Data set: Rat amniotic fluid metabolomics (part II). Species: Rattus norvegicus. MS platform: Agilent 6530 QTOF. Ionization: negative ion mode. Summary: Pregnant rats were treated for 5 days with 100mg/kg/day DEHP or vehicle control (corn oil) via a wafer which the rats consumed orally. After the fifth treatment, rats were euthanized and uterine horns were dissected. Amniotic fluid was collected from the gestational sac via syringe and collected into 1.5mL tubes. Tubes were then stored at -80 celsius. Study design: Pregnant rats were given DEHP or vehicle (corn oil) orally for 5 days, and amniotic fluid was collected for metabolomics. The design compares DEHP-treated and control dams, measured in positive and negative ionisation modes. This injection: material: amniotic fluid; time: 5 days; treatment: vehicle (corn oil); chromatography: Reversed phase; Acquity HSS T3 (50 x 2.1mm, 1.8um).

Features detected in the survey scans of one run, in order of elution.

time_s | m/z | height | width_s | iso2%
77 | 722.092 | 1.5e3 | 5 | -
77 | 783.216 | 1.5e3 | 4 | -
77 | 451.036 | 1.3e3 | 2 | -
77 | 512.021 | 1.3e3 | 4 | -
77 | 789.233 | 1.3e3 | 4 | -
77 | 509.071 | 9.6e2 | 5 | -
77 | 322.993 | 9.0e2 | 11 | -
78 | 320.074 | 4.7e3 | 4 | -
78 | 342.054 | 2.9e3 | 3 | -
78 | 445.092 | 2.7e3 | 6 | -
78 | 185.007 | 1.9e3 | 5 | -
78 | 222.991 | 1.7e3 | 3 | -
78 | 361.986 | 1.6e3 | 6 | -
78 | 205.085 | 1.5e3 | 5 | -
78 | 495.133 | 1.5e3 | 10 | -
78 | 99.008 | 1.4e3 | 3 | -
78 | 278.071 | 1.3e3 | 5 | -
78 | 499.042 | 1.1e3 | 7 | -
78 | 427.138 | 1.0e3 | 4 | -
78 | 648.146 | 1.0e3 | 5 | -
78 | 306.092 | 2.3e3 | 3 | -
78 | 448.156 | 2.1e3 | 4 | -
78 | 435.065 | 2.0e3 | 5 | 39
78 | 175.020 | 1.5e3 | 3 | -
78 | 176.974 | 9.3e2 | 3 | -
79 | 379.959 | 2.1e3 | 10 | -
79 | 395.108 | 9.1e2 | 5 | -
80 | 311.046 | 1.6e3 | 4 | -
80 | 111.018 | 1.4e3 | 22 | -
80 | 283.042 | 1.4e3 | 7 | -
80 | 347.108 | 2.3e3 | 4 | -
81 | 405.114 | 1.6e3 | 3 | -
81 | 302.049 | 1.5e3 | 5 | -
81 | 283.038 | 1.5e3 | 7 | -
81 | 357.056 | 2.0e3 | 5 | -
81 | 334.092 | 1.9e3 | 5 | -
81 | 201.046 | 1.5e3 | 6 | -
81 | 59.014 | 1.0e3 | 7 | -
82 | 242.096 | 1.9e3 | 5 | -
82 | 176.900 | 1.1e3 | 15 | -
82 | 205.029 | 1.1e3 | 4 | -
82 | 328.034 | 9.3e2 | 3 | -
82 | 218.989 | 9.1e2 | 4 | -
82 | 216.908 | 4.3e3 | 28 | -
82 | 250.033 | 3.2e3 | 5 | -
82 | 375.152 | 1.6e3 | 5 | -
82 | 226.917 | 1.1e3 | 7 | -
82 | 183.041 | 1.1e3 | 9 | -
82 | 413.111 | 9.4e2 | 2 | -
83 | 320.061 | 2.3e3 | 5 | -
83 | 148.063 | 1.3e3 | 4 | -
83 | 266.057 | 2.9e3 | 3 | -
83 | 319.033 | 1.4e3 | 12 | -
83 | 197.021 | 1.3e3 | 7 | -
83 | 301.105 | 1.1e3 | 5 | -
83 | 142.050 | 1.0e3 | 9 | -
84 | 229.069 | 3.0e3 | 3 | -
84 | 156.915 | 2.2e3 | 26 | -
84 | 162.998 | 1.7e3 | 4 | -
84 | 238.890 | 1.3e3 | 10 | -
84 | 284.960 | 9.1e2 | 4 | -
84 | 208.973 | 3.0e3 | 4 | -
84 | 240.060 | 2.7e3 | 9 | -
84 | 144.030 | 2.2e3 | 5 | -
84 | 418.142 | 1.5e3 | 5 | -
85 | 331.114 | 1.8e3 | 3 | -
85 | 233.001 | 1.4e3 | 11 | -
85 | 239.015 | 1.2e3 | 5 | -
85 | 318.090 | 2.2e3 | 9 | -
85 | 269.086 | 1.7e3 | 27 | -
85 | 199.032 | 1.2e3 | 3 | -
86 | 194.927 | 2.5e3 | 21 | -
86 | 164.835 | 2.3e3 | 15 | -
86 | 238.047 | 2.2e3 | 4 | -
86 | 400.112 | 3.7e3 | 6 | -
86 | 173.009 | 2.8e3 | 7 | -
86 | 304.086 | 2.3e3 | 13 | -
86 | 263.187 | 1.7e3 | 12 | -
86 | 341.118 | 1.0e3 | 7 | -
86 | 307.990 | 9.0e2 | 7 | -
87 | 129.020 | 4.2e3 | 4 | -
87 | 293.055 | 3.1e3 | 4 | 33
87 | 377.150 | 2.9e3 | 12 | -
87 | 290.932 | 1.7e3 | 8 | -
87 | 285.068 | 1.4e3 | 4 | -
87 | 401.122 | 1.3e3 | 9 | -
87 | 346.134 | 1.1e3 | 12 | -
87 | 116.928 | 1.1e3 | 64 | -
87 | 268.076 | 9.2e2 | 4 | -
88 | 361.106 | 4.6e3 | 11 | -
88 | 225.061 | 4.0e3 | 15 | -
88 | 350.071 | 3.4e3 | 10 | -
88 | 383.110 | 2.8e3 | 6 | -
88 | 312.006 | 2.0e3 | 14 | -
88 | 254.952 | 1.7e3 | 10 | -
88 | 375.167 | 1.7e3 | 7 | -
88 | 256.954 | 1.5e3 | 6 | -
88 | 578.284 | 1.5e3 | 6 | -
88 | 118.050 | 1.3e3 | 15 | -
88 | 306.083 | 9.6e2 | 5 | -
88 | 275.070 | 9.2e2 | 6 | -
88 | 445.187 | 4.7e3 | 10 | -
88 | 413.119 | 2.2e3 | 11 | -
88 | 483.161 | 2.1e3 | 9 | -
88 | 338.180 | 1.7e3 | 7 | -
88 | 267.986 | 1.6e3 | 9 | -
88 | 244.066 | 1.4e3 | 7 | -
88 | 317.023 | 1.3e3 | 10 | -
88 | 335.101 | 1.2e3 | 9 | -
88 | 252.021 | 1.1e3 | 12 | -
88 | 184.095 | 9.5e2 | 5 | -
88 | 308.080 | 9.2e2 | 13 | -
89 | 253.091 | 4.5e3 | 7 | -
89 | 402.110 | 2.5e3 | 10 | -
89 | 88.040 | 2.1e3 | 5 | -
89 | 312.010 | 1.9e3 | 13 | -
89 | 176.092 | 1.6e3 | 9 | -
89 | 120.014 | 1.2e3 | 10 | -
89 | 202.073 | 1.1e3 | 11 | -
89 | 259.954 | 1.0e3 | 9 | -
89 | 215.162 | 9.0e2 | 5 | -
89 | 245.062 | 1.7e3 | 10 | -
89 | 292.928 | 1.6e3 | 11 | -
89 | 404.108 | 1.5e3 | 9 | -
89 | 73.030 | 1.4e3 | 4 | -
89 | 412.064 | 1.1e3 | 7 | -
89 | 397.096 | 9.1e2 | 12 | -
90 | 318.017 | 2.0e3 | 17 | -
90 | 305.054 | 1.3e3 | 8 | -
90 | 130.957 | 9.7e2 | 6 | -
90 | 257.957 | 4.8e3 | 11 | -
90 | 292.072 | 2.0e3 | 7 | -
90 | 162.042 | 1.5e3 | 10 | -
90 | 412.059 | 1.1e3 | 12 | -
91 | 174.077 | 2.3e3 | 6 | -
91 | 201.058 | 2.3e3 | 10 | -
91 | 362.108 | 1.1e3 | 8 | -
91 | 214.069 | 1.0e3 | 6 | -
91 | 145.055 | 3.2e3 | 5 | -
91 | 303.051 | 2.6e3 | 7 | -
91 | 360.103 | 2.0e3 | 10 | -
91 | 165.037 | 1.9e3 | 18 | -
91 | 333.987 | 1.1e3 | 17 | -
92 | 353.075 | 2.3e3 | 11 | 20
92 | 256.032 | 1.9e3 | 8 | -
92 | 207.051 | 1.5e3 | 31 | -
92 | 246.063 | 1.0e3 | 3 | -
92 | 265.989 | 4.1e3 | 12 | -
92 | 199.076 | 2.8e3 | 10 | -
92 | 446.192 | 2.3e3 | 9 | -
92 | 430.223 | 1.9e3 | 9 | -
92 | 261.181 | 1.6e3 | 8 | -
92 | 143.034 | 1.5e3 | 5 | -
92 | 419.137 | 1.4e3 | 5 | -
92 | 256.957 | 1.3e3 | 6 | -
92 | 166.061 | 1.2e3 | 9 | -
92 | 306.079 | 1.0e3 | 6 | -
92 | 268.072 | 9.4e2 | 8 | -
93 | 351.148 | 4.1e3 | 10 | -
93 | 463.243 | 4.0e3 | 10 | -
93 | 205.085 | 2.4e3 | 5 | -
93 | 436.240 | 2.4e3 | 9 | -
93 | 492.194 | 2.3e3 | 11 | -
93 | 360.098 | 2.2e3 | 4 | -
93 | 352.075 | 1.9e3 | 10 | -
93 | 132.092 | 1.8e3 | 10 | -
93 | 452.210 | 1.6e3 | 9 | -
93 | 220.991 | 1.5e3 | 10 | -
93 | 328.034 | 1.4e3 | 15 | -
93 | 406.105 | 1.3e3 | 12 | -
93 | 252.023 | 1.3e3 | 4 | -
93 | 240.063 | 4.3e3 | 4 | -
93 | 205.087 | 2.7e3 | 5 | -
93 | 159.029 | 2.0e3 | 4 | -
93 | 574.286 | 1.8e3 | 10 | -
93 | 334.048 | 1.4e3 | 13 | -
93 | 59.015 | 1.2e3 | 5 | -
93 | 388.092 | 1.0e3 | 6 | -
94 | 276.017 | 2.1e3 | 12 | -
94 | 498.210 | 1.2e3 | 9 | -
94 | 256.114 | 3.9e3 | 14 | -
94 | 324.102 | 1.7e3 | 15 | -
94 | 375.152 | 1.6e3 | 3 | -
94 | 313.096 | 1.4e3 | 5 | -
94 | 418.137 | 1.3e3 | 8 | -
94 | 183.042 | 1.2e3 | 3 | -
94 | 319.028 | 9.8e2 | 4 | -
95 | 149.043 | 2.6e3 | 13 | -
95 | 145.059 | 2.3e3 | 4 | -
95 | 247.040 | 1.9e3 | 6 | -
95 | 341.058 | 1.1e3 | 9 | -
95 | 172.048 | 9.3e2 | 6 | -
95 | 222.989 | 3.8e3 | 7 | -
95 | 331.115 | 3.4e3 | 9 | -
95 | 162.996 | 1.8e3 | 8 | -
95 | 199.029 | 1.1e3 | 11 | -
95 | 329.092 | 1.1e3 | 5 | -
95 | 386.070 | 9.4e2 | 8 | -
96 | 194.925 | 2.0e3 | 4 | -
96 | 242.101 | 1.4e3 | 3 | -
